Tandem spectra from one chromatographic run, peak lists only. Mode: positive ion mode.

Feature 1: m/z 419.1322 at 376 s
175.121/142
249.067/151
309.175/167
328.052/142
331.038/138
341.266/178
346.065/228
358.121/138
389.089/392
390.089/167
404.106/184
405.110/289
417.291/164
419.131/999

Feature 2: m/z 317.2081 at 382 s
89.057/70
109.102/69
117.063/72
121.099/61
158.045/59
158.078/62
159.122/74
161.130/59
175.115/67
184.076/75
245.236/60
258.179/61
263.235/105
317.207/999

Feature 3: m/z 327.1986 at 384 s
95.086/145
159.114/162
165.116/145
173.130/170
175.150/166
199.045/182
231.078/155
247.173/145
267.272/160
271.141/189
285.276/187
291.229/147
325.326/197
327.196/999

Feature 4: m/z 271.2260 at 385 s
97.076/451
97.099/468
109.105/491
111.115/622
114.066/422
137.132/999
157.122/548
181.155/559
207.212/497
217.199/588
235.205/668
237.228/565
253.215/633
271.223/765

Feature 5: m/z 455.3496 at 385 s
109.101/403
135.113/427
149.096/395
149.135/486
195.123/656
247.129/438
283.173/482
416.351/999
421.292/478
435.328/399
437.338/837
438.345/521
439.359/438
455.353/786

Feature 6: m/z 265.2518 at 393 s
98.068/345
107.083/300
121.102/460
123.114/508
133.104/314
147.120/367
153.123/331
160.074/287
167.035/292
190.090/270
222.132/327
245.236/362
257.145/336
265.252/999

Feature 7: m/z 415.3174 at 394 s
102.070/144
119.088/155
211.123/132
217.196/154
227.139/140
261.175/137
271.154/129
297.183/167
389.080/164
389.086/130
396.322/144
397.352/205
398.305/150
415.314/999

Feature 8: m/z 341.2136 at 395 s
91.055/209
97.103/120
114.093/122
123.087/128
163.147/108
171.013/183
199.036/118
200.052/112
264.269/110
301.146/213
305.242/141
323.253/120
339.341/135
341.214/999

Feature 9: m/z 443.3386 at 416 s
95.085/41
135.115/48
189.127/43
199.144/44
201.133/56
215.143/55
229.195/46
243.219/43
409.346/69
425.343/48
427.344/54
441.336/114
441.440/62
443.332/999

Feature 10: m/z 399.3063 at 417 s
97.101/71
137.131/56
189.168/50
211.146/59
255.221/50
296.299/50
371.098/51
381.316/67
381.345/83
397.162/69
397.270/83
397.317/112
397.430/51
399.308/999

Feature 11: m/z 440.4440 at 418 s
119.086/52
173.133/39
185.132/49
191.153/41
269.190/42
298.349/105
331.113/39
407.341/45
421.344/90
423.314/70
423.358/69
438.345/48
438.429/75
440.445/999

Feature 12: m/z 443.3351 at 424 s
133.098/66
135.117/62
177.163/58
187.143/57
199.149/64
201.162/79
285.221/57
341.291/64
381.339/59
423.362/69
425.312/123
427.357/93
441.352/85
443.336/999

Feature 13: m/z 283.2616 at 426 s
95.085/999
98.070/458
124.119/451
129.101/500
181.155/756
186.110/520
221.038/500
225.174/451
240.230/500
247.239/867
249.237/465
264.171/486
265.252/611
283.263/624

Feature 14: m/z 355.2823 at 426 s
81.074/176
86.062/151
109.099/237
115.084/220
123.116/222
147.121/151
241.158/164
245.225/174
246.233/210
263.238/330
264.240/210
331.302/302
337.272/271
355.281/999

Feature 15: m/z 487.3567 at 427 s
109.101/61
135.118/35
173.134/47
177.126/35
225.161/37
271.211/43
411.831/40
425.345/36
431.319/49
439.326/49
469.284/37
485.325/49
485.379/65
487.359/999

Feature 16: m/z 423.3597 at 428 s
105.073/344
109.103/571
119.085/326
121.100/431
123.120/450
133.100/478
159.116/316
161.133/338
191.177/434
239.150/453
297.253/329
406.353/323
421.338/360
423.359/999

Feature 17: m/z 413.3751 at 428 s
109.099/580
125.096/453
157.100/648
177.124/614
187.152/863
215.189/448
395.290/424
395.368/960
396.338/468
396.366/999
411.106/482
411.301/911
411.356/429
413.372/975

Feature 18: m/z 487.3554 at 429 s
121.103/72
125.094/78
133.087/171
135.121/81
396.282/71
423.316/75
441.333/109
442.340/89
443.266/86
446.375/78
468.357/85
469.329/128
485.377/112
487.359/999

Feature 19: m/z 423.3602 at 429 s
121.101/288
123.114/360
133.084/332
135.116/280
137.132/374
147.116/371
163.145/290
177.165/360
189.165/587
191.176/437
202.172/343
217.195/290
421.334/313
423.362/999

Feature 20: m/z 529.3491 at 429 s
149.133/248
165.085/236
203.144/219
247.130/436
297.179/203
313.214/211
397.266/242
413.265/254
451.320/226
478.344/215
526.552/225
527.338/232
527.393/397
529.346/999

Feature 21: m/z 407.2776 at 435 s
85.032/121
113.131/151
123.116/121
147.146/122
149.023/999
150.026/153
167.036/266
277.150/118
347.258/121
367.180/148
375.068/155
391.294/137
405.117/143
405.355/124

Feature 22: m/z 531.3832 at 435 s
89.061/126
133.089/108
177.018/87
187.147/92
233.116/93
254.148/150
306.138/92
329.201/82
387.247/195
471.296/87
529.297/81
529.353/541
529.401/216
531.382/999

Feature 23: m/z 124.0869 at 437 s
93.944/7
124.087/999

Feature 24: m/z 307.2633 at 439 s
95.085/753
109.102/593
127.074/526
137.132/999
150.137/466
167.104/619
195.173/440
204.125/446
220.067/420
234.146/579
247.160/406
257.199/446
261.222/606
307.261/599

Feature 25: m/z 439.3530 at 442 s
93.070/466
107.086/455
109.101/308
175.149/326
189.162/322
203.177/304
217.158/322
239.178/304
243.163/304
273.132/308
384.307/347
425.339/301
437.301/777
439.356/999

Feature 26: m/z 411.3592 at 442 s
95.086/216
119.090/104
149.134/112
175.112/227
177.163/115
203.188/122
215.187/143
393.317/132
393.369/143
395.321/141
395.358/110
396.342/184
409.336/115
411.361/999

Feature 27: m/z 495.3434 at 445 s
89.061/89
107.088/115
121.105/99
124.082/87
125.094/126
153.133/86
242.214/87
362.221/90
399.364/84
477.324/244
478.334/145
493.329/258
493.378/91
495.342/999

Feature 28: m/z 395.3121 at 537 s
85.104/87
95.087/76
105.073/72
123.138/80
148.819/70
149.132/77
151.149/74
175.150/77
189.003/72
253.248/75
329.061/81
353.196/69
393.296/69
395.312/999

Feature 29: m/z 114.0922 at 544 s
96.079/90
114.091/999

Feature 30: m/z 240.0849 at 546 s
87.047/214
90.977/172
153.135/169
158.080/191
160.081/191
172.096/980
174.065/140
180.057/204
180.116/230
200.114/163
213.118/223
220.093/153
221.150/191
240.084/999

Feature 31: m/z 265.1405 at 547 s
158.894/159
165.112/127
172.080/144
176.120/111
181.125/108
194.135/113
205.154/125
212.112/156
218.086/121
223.153/117
224.024/138
224.123/104
249.146/254
265.142/999

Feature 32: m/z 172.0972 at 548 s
87.042/497
112.091/344
130.119/310
131.080/251
156.057/315
172.095/999

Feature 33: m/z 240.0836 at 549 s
86.062/227
87.047/357
122.103/285
142.155/396
155.988/212
158.081/420
172.097/999
181.975/265
187.030/333
195.103/222
197.105/217
204.105/212
223.136/314
240.080/647

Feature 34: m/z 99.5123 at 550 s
88.004/999
92.947/394
97.009/314

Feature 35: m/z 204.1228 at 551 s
87.044/305
101.060/294
124.967/192
130.092/509
160.114/222
162.105/192
163.099/204
164.088/215
179.972/185
186.082/158
187.100/177
188.070/211
189.067/226
204.127/999

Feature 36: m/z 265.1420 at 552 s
119.045/130
163.106/116
186.111/233
192.083/114
204.082/114
206.152/130
207.104/123
207.124/187
223.103/166
224.114/142
245.030/135
249.143/130
250.170/133
265.142/999

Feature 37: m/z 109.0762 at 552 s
94.033/71
109.076/999

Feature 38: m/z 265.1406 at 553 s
123.094/189
153.098/172
166.098/152
207.135/228
208.121/165
221.064/199
221.171/149
222.109/245
231.129/149
237.149/225
249.101/182
249.151/255
256.313/159
265.140/999

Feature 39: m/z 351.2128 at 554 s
128.152/130
149.035/165
187.095/136
207.101/151
207.212/204
216.922/269
233.146/136
251.130/180
268.154/133
293.109/160
305.244/148
333.206/157
349.196/411
351.215/999

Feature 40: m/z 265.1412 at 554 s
123.118/130
124.084/149
165.108/138
172.096/133
205.129/167
207.118/300
213.106/122
218.154/151
227.109/162
229.142/154
246.117/162
248.164/183
249.145/197
265.139/999

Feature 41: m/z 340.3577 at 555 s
110.056/145
110.073/194
111.098/140
121.103/180
216.928/135
224.122/145
226.905/156
237.109/128
240.239/138
242.092/145
266.126/152
301.152/191
317.239/149
340.355/999

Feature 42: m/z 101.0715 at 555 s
100.508/220
101.072/999
101.109/297
101.155/54

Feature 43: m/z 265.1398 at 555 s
120.084/124
127.107/34
141.100/115
165.112/132
176.083/88
185.115/115
208.105/111
223.139/120
224.108/92
231.138/38
237.100/128
246.164/84
249.149/204
265.140/999

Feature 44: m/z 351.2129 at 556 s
119.090/199
156.147/181
172.101/235
180.110/231
233.089/192
252.111/203
272.150/203
276.160/206
289.056/160
319.182/188
333.203/206
334.209/174
349.204/579
351.213/999

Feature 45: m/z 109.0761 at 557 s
99.516/245
109.076/999

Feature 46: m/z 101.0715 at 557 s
92.006/430
101.069/999

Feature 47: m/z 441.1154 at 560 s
119.090/268
137.135/238
186.117/245
211.103/235
213.118/225
242.844/238
254.116/232
270.093/287
322.137/255
399.340/225
411.070/258
426.088/235
439.505/222
441.117/999

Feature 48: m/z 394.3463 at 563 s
145.103/56
161.079/57
165.113/48
187.117/54
208.925/48
314.180/47
322.249/144
323.256/64
324.264/71
337.269/59
362.728/62
392.207/57
392.358/74
394.346/999

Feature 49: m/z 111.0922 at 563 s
100.010/133
111.093/999

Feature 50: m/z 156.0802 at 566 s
99.054/85
99.104/24
109.074/109
113.104/67
115.091/166
124.055/101
156.081/999

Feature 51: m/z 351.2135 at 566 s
80.949/113
97.099/113
204.085/113
214.117/93
226.956/97
234.079/89
241.072/104
263.151/108
264.168/113
271.154/108
293.174/118
333.205/93
349.200/407
351.213/999

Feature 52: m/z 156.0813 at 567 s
93.973/68
97.080/92
98.060/77
115.085/74
154.146/87
156.081/999

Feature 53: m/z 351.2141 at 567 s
86.062/125
162.128/130
177.034/157
216.908/141
237.103/123
251.124/123
267.191/171
278.066/155
283.047/141
308.124/143
323.398/123
349.135/176
349.196/389
351.212/999

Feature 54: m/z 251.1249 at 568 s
81.077/222
82.948/201
96.042/197
111.081/189
152.121/258
153.138/314
167.153/234
171.098/226
181.123/238
192.140/282
211.947/210
212.083/214
249.092/234
251.128/999

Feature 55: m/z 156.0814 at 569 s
83.087/100
116.113/95
136.071/71
139.119/101
156.081/999

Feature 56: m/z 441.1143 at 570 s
76.037/215
172.097/234
185.115/230
186.112/258
202.107/227
217.077/219
254.125/238
255.099/261
270.098/230
301.111/211
438.495/377
439.345/258
439.423/246
441.119/999

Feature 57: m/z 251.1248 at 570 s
86.099/361
125.848/432
147.116/297
163.071/432
172.090/309
184.891/309
185.121/271
192.085/342
199.145/342
210.130/374
229.997/374
233.098/354
234.152/354
251.123/999

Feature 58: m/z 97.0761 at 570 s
96.058/214
97.077/999

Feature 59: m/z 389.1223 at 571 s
149.019/241
231.066/105
298.049/123
301.036/211
310.081/110
314.077/128
331.086/195
333.071/120
341.150/115
359.073/257
360.082/165
374.097/285
387.233/187
389.123/999

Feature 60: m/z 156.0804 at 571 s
84.964/136
87.057/163
95.067/210
110.086/99
156.081/999

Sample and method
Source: Homo sapiens
MS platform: maXis
Preparation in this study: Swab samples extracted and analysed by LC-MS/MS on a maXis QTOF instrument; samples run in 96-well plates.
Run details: material: skin of right hand
Project: Amazon skin and environmental samples
Repository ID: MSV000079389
